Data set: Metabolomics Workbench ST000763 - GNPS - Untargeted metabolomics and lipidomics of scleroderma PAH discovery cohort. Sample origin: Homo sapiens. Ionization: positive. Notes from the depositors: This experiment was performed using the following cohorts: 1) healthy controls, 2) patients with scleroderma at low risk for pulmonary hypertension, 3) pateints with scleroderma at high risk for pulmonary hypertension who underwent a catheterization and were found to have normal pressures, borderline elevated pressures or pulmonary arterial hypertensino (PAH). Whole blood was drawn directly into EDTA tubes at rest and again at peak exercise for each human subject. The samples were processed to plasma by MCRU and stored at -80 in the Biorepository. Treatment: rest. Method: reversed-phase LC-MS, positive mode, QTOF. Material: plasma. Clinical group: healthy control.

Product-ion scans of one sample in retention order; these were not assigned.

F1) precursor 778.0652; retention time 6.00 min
184.0735; 28 | 637.4848; 1 | 668.4889; 1 | 727.5734; 4 | 732.5538; 100 | 733.5537; 5 | 769.4963; 2 | 778.0541; 2

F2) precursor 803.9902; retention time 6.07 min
86.0999; 1 | 125.0037; 3 | 146.9818; 1 | 166.0608; 1 | 184.0741; 96 | 185.0777; 14 | 186.0826; 2 | 219.1750; 1 | 220.1827; 1 | 599.5183; 1 | 621.4796; 18 | 745.4775; 14 | 745.5542; 2 | 758.5656; 2 | 778.5460; 2 | 781.0724; 1 | 782.5710; 78 | 782.6221; 2 | 783.5728; 100 | 784.5770; 57 | 800.5582; 2 | 801.9825; 1

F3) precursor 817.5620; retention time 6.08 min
184.0737; 42 | 185.0772; 4 | 550.3342; 2 | 623.5049; 2 | 628.5412; 2 | 634.4883; 4 | 645.4875; 15 | 646.4886; 2 | 717.5870; 2 | 758.4820; 4 | 758.5724; 4 | 759.5718; 45 | 769.4799; 17 | 770.4860; 3 | 804.5366; 1 | 805.5576; 2 | 806.5692; 100 | 807.5746; 14 | 808.5788; 7 | 809.5858; 6 | 810.5908; 4

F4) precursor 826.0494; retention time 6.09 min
184.0740; 23 | 478.3354; 7 | 479.3269; 3 | 550.3275; 8 | 551.3464; 3 | 623.4871; 2 | 627.5335; 4 | 661.4082; 1 | 661.9304; 1 | 697.9266; 4 | 712.2620; 2 | 740.5668; 2 | 767.5773; 3 | 782.5948; 3 | 785.4293; 1 | 786.4323; 2 | 802.6066; 2 | 806.5734; 5 | 807.5837; 2 | 808.5850; 3 | 823.3968; 2 | 826.0433; 100

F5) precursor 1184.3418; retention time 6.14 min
184.0768; 5 | 621.4999; 3 | 745.4739; 5 | 745.5089; 2 | 758.5699; 2 | 780.5338; 2 | 782.5652; 47 | 783.5280; 1 | 783.5558; 2 | 783.5906; 7 | 792.5735; 1 | 792.6101; 2 | 793.5573; 2 | 793.6010; 2 | 793.6407; 2 | 794.5766; 1 | 804.5499; 100 | 804.6309; 2 | 805.5341; 6 | 1184.3298; 32

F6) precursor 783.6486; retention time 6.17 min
86.0982; 3 | 125.0004; 8 | 184.0732; 100 | 185.0760; 41 | 496.3393; 2 | 497.3441; 2 | 781.0715; 9

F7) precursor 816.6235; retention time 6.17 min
184.0733; 17 | 758.5690; 100 | 783.5712; 1 | 816.6130; 27

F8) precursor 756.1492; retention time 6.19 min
86.0961; 3 | 124.9965; 2 | 184.0722; 100 | 185.0754; 10

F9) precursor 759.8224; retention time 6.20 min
86.0975; 5 | 124.9997; 11 | 166.0626; 2 | 184.0722; 100 | 184.8552; 2 | 184.9611; 4 | 185.0746; 38 | 496.3380; 3 | 497.3434; 3 | 503.3333; 1 | 576.5063; 2 | 757.1506; 12

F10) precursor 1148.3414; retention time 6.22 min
184.0716; 5 | 575.5007; 1 | 597.4835; 5 | 721.4747; 6 | 758.5672; 72 | 759.5668; 7 | 780.5493; 100 | 781.5522; 8 | 1148.3397; 25

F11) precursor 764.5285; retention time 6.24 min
253.2533; 1 | 327.2893; 2 | 340.2842; 2 | 579.5349; 100 | 623.5039; 56 | 764.5333; 53

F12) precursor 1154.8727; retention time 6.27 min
184.0730; 19 | 579.5364; 15 | 721.4682; 3 | 758.5676; 100 | 759.5190; 3 | 759.5715; 66 | 760.5752; 3 | 760.6108; 5 | 764.5614; 12 | 780.5250; 5 | 780.5624; 4 | 784.5758; 70 | 785.5384; 4 | 785.5903; 39 | 785.6241; 5 | 786.6021; 19 | 792.5801; 5 | 806.5734; 2 | 808.5882; 7 | 809.5649; 8 | 810.6000; 2 | 1154.8602; 10

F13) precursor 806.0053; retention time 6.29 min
124.9996; 1 | 146.9823; 3 | 184.0732; 90 | 185.0749; 5 | 601.5214; 9 | 623.5024; 41 | 746.4882; 2 | 747.4925; 45 | 759.5712; 1 | 784.5809; 76 | 785.5892; 100 | 786.5909; 44 | 803.9907; 3

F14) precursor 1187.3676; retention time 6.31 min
184.0721; 7 | 623.5036; 4 | 747.4955; 7 | 748.4987; 3 | 758.5674; 4 | 759.5731; 1 | 780.5662; 3 | 781.5482; 2 | 782.5571; 4 | 784.5859; 66 | 785.5891; 11 | 786.5856; 1 | 804.5519; 2 | 805.5598; 1 | 806.5677; 100 | 807.5330; 1 | 807.5741; 12 | 808.5872; 8 | 809.5914; 2 | 830.5704; 3 | 831.5655; 3 | 1187.3584; 30

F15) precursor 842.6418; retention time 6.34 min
184.0728; 13 | 784.5840; 100 | 842.6314; 28

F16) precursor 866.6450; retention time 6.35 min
184.0735; 11 | 606.5501; 3 | 808.5840; 100 | 866.6354; 28

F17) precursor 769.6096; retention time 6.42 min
184.0733; 13 | 185.0765; 4 | 186.0779; 2 | 579.5348; 11 | 580.5389; 100 | 626.5229; 1 | 628.5283; 5 | 752.5498; 9

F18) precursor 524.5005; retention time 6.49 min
184.0777; 2 | 224.2367; 4 | 236.2363; 43 | 238.2589; 2 | 250.2544; 30 | 254.2413; 3 | 254.2505; 4 | 264.2660; 2 | 268.2617; 4 | 270.2841; 1 | 488.4772; 10 | 504.8722; 3 | 506.4934; 100

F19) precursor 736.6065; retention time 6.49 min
124.9990; 3 | 184.0730; 100 | 185.0762; 40 | 186.0777; 18 | 734.2242; 4

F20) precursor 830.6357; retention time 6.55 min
184.0732; 20 | 185.0763; 1 | 219.1733; 3 | 220.1788; 2 | 602.5212; 1 | 647.4960; 10 | 742.5814; 2 | 743.5840; 10 | 757.4935; 2 | 771.4926; 14 | 772.5865; 100 | 813.5563; 5

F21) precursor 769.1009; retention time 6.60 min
124.9997; 1 | 184.0735; 36 | 185.0766; 2 | 760.5850; 100 | 761.5894; 12

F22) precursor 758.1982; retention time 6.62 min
125.0000; 3 | 184.0733; 100 | 185.0759; 11 | 739.6064; 1 | 740.6177; 3 | 756.1991; 1

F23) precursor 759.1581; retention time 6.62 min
86.0979; 1 | 124.9989; 3 | 184.0728; 100 | 185.0758; 19 | 186.0776; 4 | 741.6230; 2 | 757.1693; 1

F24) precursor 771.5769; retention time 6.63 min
124.9994; 2 | 184.0733; 100 | 185.0761; 15 | 599.5010; 7 | 723.4942; 9 | 760.5845; 61 | 761.5860; 6

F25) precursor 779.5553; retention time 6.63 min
184.0726; 1 | 478.3294; 5 | 479.3301; 1 | 504.3448; 9 | 577.5190; 4 | 596.5370; 7 | 610.5306; 1 | 637.5529; 1 | 638.4321; 1 | 638.5129; 1 | 638.5522; 2 | 640.2884; 1 | 651.4351; 3 | 651.9371; 1 | 666.2678; 1 | 720.5336; 12 | 739.4619; 2 | 760.5794; 4 | 761.5928; 2 | 765.4606; 1 | 777.0688; 1 | 779.5656; 100

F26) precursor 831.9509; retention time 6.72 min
184.0728; 59 | 185.0748; 2 | 185.0833; 2 | 186.0808; 2 | 627.5424; 9 | 648.5675; 7 | 649.5173; 45 | 744.5952; 2 | 748.5818; 2 | 772.5153; 2 | 772.5725; 6 | 773.5067; 50 | 773.5867; 2 | 786.5538; 1 | 786.5837; 3 | 786.6108; 13 | 787.5994; 2 | 808.5779; 2 | 810.5996; 100 | 811.6035; 88 | 812.5646; 2 | 812.6113; 31

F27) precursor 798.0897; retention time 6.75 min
86.0952; 1 | 125.0022; 6 | 146.9822; 1 | 184.0733; 94 | 185.0833; 3 | 186.0775; 3 | 502.3241; 4 | 552.3317; 3 | 603.5288; 2 | 604.5432; 3 | 625.5148; 7 | 625.5410; 2 | 626.5126; 9 | 628.5194; 2 | 749.4659; 2 | 749.4962; 3 | 749.5303; 6 | 750.5187; 7 | 786.6005; 100 | 787.6038; 57 | 787.6574; 2 | 788.5971; 4

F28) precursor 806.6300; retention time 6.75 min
124.9997; 1 | 184.0726; 51 | 506.3680; 2 | 786.6003; 100

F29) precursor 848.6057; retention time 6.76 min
184.0738; 79 | 665.4838; 6 | 760.5865; 6 | 761.5771; 13 | 761.6031; 12 | 789.4873; 100 | 790.5828; 5 | 790.6260; 3

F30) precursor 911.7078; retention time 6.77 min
184.0731; 11 | 786.6011; 3 | 810.5978; 100 | 811.6038; 22 | 812.5993; 1 | 911.7072; 6

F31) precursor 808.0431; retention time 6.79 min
146.9842; 1 | 184.0736; 48 | 185.0765; 6 | 603.5316; 3 | 625.5174; 13 | 749.5131; 16 | 786.6015; 72 | 787.6048; 100 | 788.6075; 42 | 789.6160; 2

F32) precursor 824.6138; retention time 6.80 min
162.9571; 1 | 184.0736; 13 | 765.4828; 8 | 768.5846; 1 | 810.5999; 2 | 824.6114; 100

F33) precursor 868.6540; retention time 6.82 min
184.0733; 11 | 502.3324; 1 | 807.9896; 1 | 808.5820; 2 | 810.5992; 100 | 868.6487; 21

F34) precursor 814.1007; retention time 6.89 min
125.0001; 3 | 184.0734; 100 | 185.0761; 15 | 186.0792; 2

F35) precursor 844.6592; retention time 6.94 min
184.0728; 12 | 786.5988; 100

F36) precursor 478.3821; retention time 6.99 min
88.1133; 100 | 337.2769; 5

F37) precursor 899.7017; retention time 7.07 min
184.0734; 10 | 812.6139; 100 | 817.5913; 4 | 841.6380; 4

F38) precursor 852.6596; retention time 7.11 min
184.0730; 18 | 185.0756; 1 | 763.5924; 1 | 764.5983; 2 | 765.5823; 1 | 765.6134; 6 | 784.5753; 1 | 784.5955; 2 | 794.6036; 100 | 795.5934; 2 | 796.6204; 2

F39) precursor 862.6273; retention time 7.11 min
184.0731; 12 | 679.5549; 1 | 762.6014; 14 | 763.5942; 1 | 803.5476; 1 | 845.6182; 1 | 859.8826; 1 | 862.6277; 100

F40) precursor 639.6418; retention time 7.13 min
88.1138; 31 | 264.2710; 6 | 282.2811; 2 | 283.2687; 2 | 284.2685; 1 | 311.2919; 1 | 312.2884; 1 | 504.5211; 1 | 516.5181; 2 | 534.5245; 14 | 552.5336; 6 | 566.3437; 3 | 622.3123; 1 | 622.3320; 2 | 639.6373; 100

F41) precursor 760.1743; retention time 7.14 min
86.0988; 1 | 125.0002; 3 | 184.0736; 100 | 185.0765; 7 | 741.6221; 2 | 742.6340; 3 | 758.2180; 1

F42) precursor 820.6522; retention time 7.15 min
184.0736; 33 | 637.5482; 2 | 760.5342; 1 | 761.5383; 9 | 762.6015; 100

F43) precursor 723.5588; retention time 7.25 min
579.5383; 2 | 580.5381; 26 | 581.5396; 21 | 582.5441; 100 | 723.5632; 77

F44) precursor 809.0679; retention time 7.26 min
146.9791; 3 | 184.0725; 24 | 580.5388; 7 | 601.5616; 3 | 605.5480; 4 | 624.5709; 22 | 625.5759; 65 | 626.5071; 3 | 626.5724; 6 | 626.5975; 3 | 627.5333; 10 | 724.5604; 3 | 748.5596; 22 | 749.5640; 100 | 750.5053; 3 | 750.5580; 9 | 751.5181; 11 | 783.6414; 5 | 784.5630; 3 | 784.5964; 4 | 785.6310; 5 | 806.0435; 5

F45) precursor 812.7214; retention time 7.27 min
86.0979; 3 | 124.9998; 7 | 184.0728; 100 | 185.0753; 42 | 611.5954; 1 | 735.5883; 1 | 794.6608; 21 | 810.0767; 9

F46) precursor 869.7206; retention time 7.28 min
184.0734; 18 | 782.5709; 3 | 784.5995; 3 | 793.6581; 1 | 811.6660; 100 | 813.6182; 7

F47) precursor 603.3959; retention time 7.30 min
88.1105; 40 | 585.6008; 33 | 603.3893; 100

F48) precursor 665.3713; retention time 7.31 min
159.0807; 4 | 215.1440; 11 | 233.1538; 4 | 245.0896; 3 | 271.2083; 8 | 279.1083; 3 | 279.1192; 9 | 297.1248; 6 | 305.0346; 6 | 315.1328; 6 | 335.1803; 8 | 353.2050; 4 | 361.1008; 3 | 447.2425; 3 | 455.1293; 3 | 511.2032; 8 | 549.2679; 6 | 567.2640; 54 | 605.3145; 86 | 623.3273; 100 | 648.5405; 3 | 665.3726; 28

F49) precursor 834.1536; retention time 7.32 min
146.9792; 3 | 184.0715; 18 | 267.0005; 3 | 281.0479; 5 | 355.0628; 4 | 355.0785; 7 | 371.1050; 7 | 445.1269; 3 | 650.5859; 95 | 651.5345; 3 | 651.5453; 3 | 651.5878; 39 | 691.9648; 3 | 774.5769; 100 | 775.5807; 73 | 775.6413; 5 | 776.5997; 7 | 807.6307; 5 | 814.6466; 3 | 834.1530; 9

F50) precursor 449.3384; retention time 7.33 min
59.0637; 71 | 162.9488; 5 | 264.2585; 1 | 365.2380; 1 | 366.2057; 2 | 419.3128; 3 | 419.3301; 2 | 420.3250; 3 | 449.3424; 100

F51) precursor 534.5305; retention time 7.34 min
55.0213; 1 | 91.0027; 3 | 117.0233; 1 | 143.0171; 5 | 144.0131; 1 | 145.0121; 9 | 163.0294; 1 | 252.2642; 2 | 252.2780; 2 | 264.2690; 61 | 282.2838; 11 | 329.2161; 7 | 330.2111; 10 | 331.2169; 13 | 397.0466; 2 | 419.2217; 1 | 504.5078; 3 | 516.5137; 4 | 517.4160; 79 | 534.5226; 100

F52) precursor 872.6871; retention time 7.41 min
184.0729; 15 | 813.5617; 1 | 814.6311; 100

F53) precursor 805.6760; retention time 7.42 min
184.0735; 16 | 185.0772; 1 | 413.2680; 1 | 414.2702; 1 | 415.2761; 1 | 622.6111; 1 | 664.5749; 1 | 746.4881; 1 | 746.6068; 2 | 747.6095; 5 | 749.5276; 2 | 773.6564; 1 | 774.6544; 2 | 795.6343; 2 | 796.6321; 2 | 805.6729; 100

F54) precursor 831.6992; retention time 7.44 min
184.0736; 23 | 465.3451; 1 | 773.6534; 37 | 813.6852; 1 | 831.6912; 100

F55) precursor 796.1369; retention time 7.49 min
184.0722; 32 | 369.3313; 13 | 612.5684; 25 | 613.5712; 11 | 638.5872; 8 | 655.5630; 100 | 711.5301; 12 | 711.5536; 3 | 736.5569; 34 | 736.5862; 3 | 737.5436; 21 | 737.5712; 6 | 737.5837; 7 | 758.5936; 5 | 762.5629; 10 | 762.5887; 6 | 770.5986; 58 | 786.6431; 8 | 792.6518; 4 | 794.0790; 7

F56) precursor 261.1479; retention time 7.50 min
54.9895; 2 | 98.9743; 100 | 99.9796; 22 | 102.1282; 10 | 116.0771; 7 | 139.9994; 6 | 140.0072; 12 | 141.0429; 20 | 159.0026; 13 | 159.0355; 17 | 160.0026; 13 | 160.0377; 17 | 201.1192; 14 | 202.1163; 19 | 261.1475; 31

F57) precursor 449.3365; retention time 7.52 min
59.0634; 64 | 162.9458; 5 | 184.0757; 2 | 222.0220; 3 | 262.2552; 8 | 365.1764; 1 | 366.1716; 1 | 366.2289; 1 | 410.3085; 13 | 410.8123; 2 | 417.9863; 2 | 419.3119; 81 | 419.3522; 2 | 419.8109; 9 | 420.3137; 5 | 449.3362; 100

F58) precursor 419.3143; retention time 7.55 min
57.0720; 1 | 59.0624; 1 | 71.0918; 2 | 85.1009; 1 | 88.1193; 1 | 118.9224; 2 | 127.1507; 3 | 149.0248; 27 | 162.9454; 8 | 184.0789; 2 | 222.0169; 3 | 251.0399; 1 | 252.1626; 1 | 262.2512; 3 | 262.2680; 1 | 275.1686; 8 | 293.1745; 3 | 336.2077; 5 | 410.2862; 2 | 410.3074; 11 | 410.3279; 2 | 419.3126; 100

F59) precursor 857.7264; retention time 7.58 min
184.0728; 19 | 770.6187; 1 | 798.6467; 1 | 799.6629; 100 | 813.6875; 1

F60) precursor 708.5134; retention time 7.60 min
88.1101; 2 | 495.2701; 18 | 495.3013; 3 | 551.3229; 23 | 565.5591; 2 | 566.5447; 3 | 567.5630; 11 | 607.3625; 5 | 607.3865; 29 | 663.4141; 2 | 663.4557; 46 | 667.2227; 8 | 667.2431; 10 | 708.5043; 100

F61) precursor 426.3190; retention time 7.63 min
86.0955; 1 | 104.1086; 1 | 118.9169; 1 | 136.9332; 1 | 162.9460; 9 | 184.0698; 1 | 222.0204; 3 | 222.0327; 2 | 264.2687; 11 | 382.1682; 1 | 404.3096; 1 | 408.3164; 2 | 409.2924; 1 | 417.3152; 17 | 426.3195; 100

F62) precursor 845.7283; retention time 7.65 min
184.0733; 18 | 787.6011; 1 | 787.6700; 100 | 845.7200; 20

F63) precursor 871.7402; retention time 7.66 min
184.0732; 16 | 795.6693; 1 | 813.6843; 100 | 871.7374; 14
